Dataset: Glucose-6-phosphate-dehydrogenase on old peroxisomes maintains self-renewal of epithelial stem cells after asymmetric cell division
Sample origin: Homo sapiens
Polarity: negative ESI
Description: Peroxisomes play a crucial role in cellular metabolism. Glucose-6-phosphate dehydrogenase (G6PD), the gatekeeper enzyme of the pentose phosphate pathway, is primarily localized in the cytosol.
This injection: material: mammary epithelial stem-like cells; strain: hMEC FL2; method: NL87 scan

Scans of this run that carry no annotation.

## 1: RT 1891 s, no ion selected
712.0000 (990)
715.7000 (992)
728.3000 (993)
765.0000 (993)
766.4000 (993)
798.0000 (991)
805.2000 (994)
817.9000 (990)
820.5000 (994)
837.0000 (999)
843.4000 (994)
859.9000 (992)
886.2000 (998)
896.5000 (994)

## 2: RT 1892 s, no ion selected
703.4000 (935)
725.1000 (999)
728.8000 (936)
747.5000 (936)
762.8000 (936)
763.9000 (935)
795.7000 (936)
796.7000 (937)
812.1000 (942)
822.4000 (936)
828.5000 (935)
877.7000 (938)
884.3000 (942)
895.3000 (940)

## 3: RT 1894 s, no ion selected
722.8000 (987)
748.0000 (989)
754.4000 (991)
771.8000 (991)
777.3000 (992)
797.6000 (999)
803.7000 (998)
826.7000 (992)
837.7000 (995)
869.5000 (989)
885.9000 (988)
887.0000 (988)
902.4000 (995)
918.9000 (988)

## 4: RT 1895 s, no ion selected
713.2000 (839)
723.2000 (842)
729.5000 (837)
752.6000 (839)
762.5000 (839)
763.7000 (837)
785.4000 (838)
792.0000 (999)
860.1000 (934)
861.1000 (839)
862.2000 (838)
884.1000 (838)
891.3000 (839)
910.5000 (838)

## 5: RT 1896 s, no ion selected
711.3000 (985)
714.9000 (999)
747.7000 (986)
770.4000 (985)
788.1000 (986)
794.4000 (988)
813.4000 (990)
819.8000 (997)
836.3000 (987)
846.6000 (985)
852.7000 (993)
853.8000 (985)
885.7000 (988)
891.9000 (985)

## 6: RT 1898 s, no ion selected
712.8000 (996)
714.0000 (989)
719.3000 (993)
721.8000 (990)
730.4000 (991)
739.5000 (999)
763.2000 (989)
772.2000 (989)
778.6000 (999)
788.5000 (993)
795.1000 (991)
805.0000 (995)
821.7000 (989)
843.1000 (993)

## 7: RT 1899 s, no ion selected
727.4000 (991)
757.5000 (990)
763.8000 (992)
770.2000 (992)
786.5000 (994)
819.6000 (996)
837.2000 (991)
846.1000 (988)
862.8000 (990)
868.9000 (989)
879.1000 (994)
901.7000 (993)
909.1000 (991)
918.1000 (999)

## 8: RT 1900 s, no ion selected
722.6000 (992)
728.9000 (997)
745.4000 (988)
788.5000 (988)
834.9000 (999)
837.6000 (989)
841.3000 (988)
860.4000 (991)
866.8000 (994)
878.0000 (989)
884.3000 (993)
897.1000 (989)
907.3000 (988)
909.8000 (992)

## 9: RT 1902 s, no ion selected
714.2000 (992)
736.9000 (999)
769.8000 (996)
793.7000 (990)
803.8000 (993)
809.2000 (991)
816.5000 (997)
829.4000 (992)
833.2000 (996)
835.6000 (990)
842.1000 (999)
845.9000 (990)
894.8000 (992)
911.3000 (990)

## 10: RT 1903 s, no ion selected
702.1000 (954)
705.7000 (955)
712.0000 (954)
738.5000 (959)
746.0000 (955)
752.5000 (957)
758.8000 (958)
761.4000 (955)
784.3000 (957)
810.7000 (958)
814.5000 (969)
827.1000 (958)
870.5000 (999)
916.8000 (955)

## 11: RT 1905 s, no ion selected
753.1000 (998)
769.5000 (992)
775.8000 (989)
795.9000 (987)
818.7000 (990)
851.5000 (987)
852.7000 (993)
859.2000 (987)
861.9000 (990)
874.5000 (991)
884.5000 (993)
898.3000 (988)
900.9000 (999)
902.0000 (990)

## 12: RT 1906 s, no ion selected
705.3000 (983)
711.8000 (988)
713.0000 (999)
744.6000 (988)
745.7000 (984)
751.2000 (983)
762.1000 (988)
778.6000 (985)
787.5000 (984)
793.9000 (985)
853.5000 (984)
859.8000 (989)
882.6000 (986)
902.6000 (988)
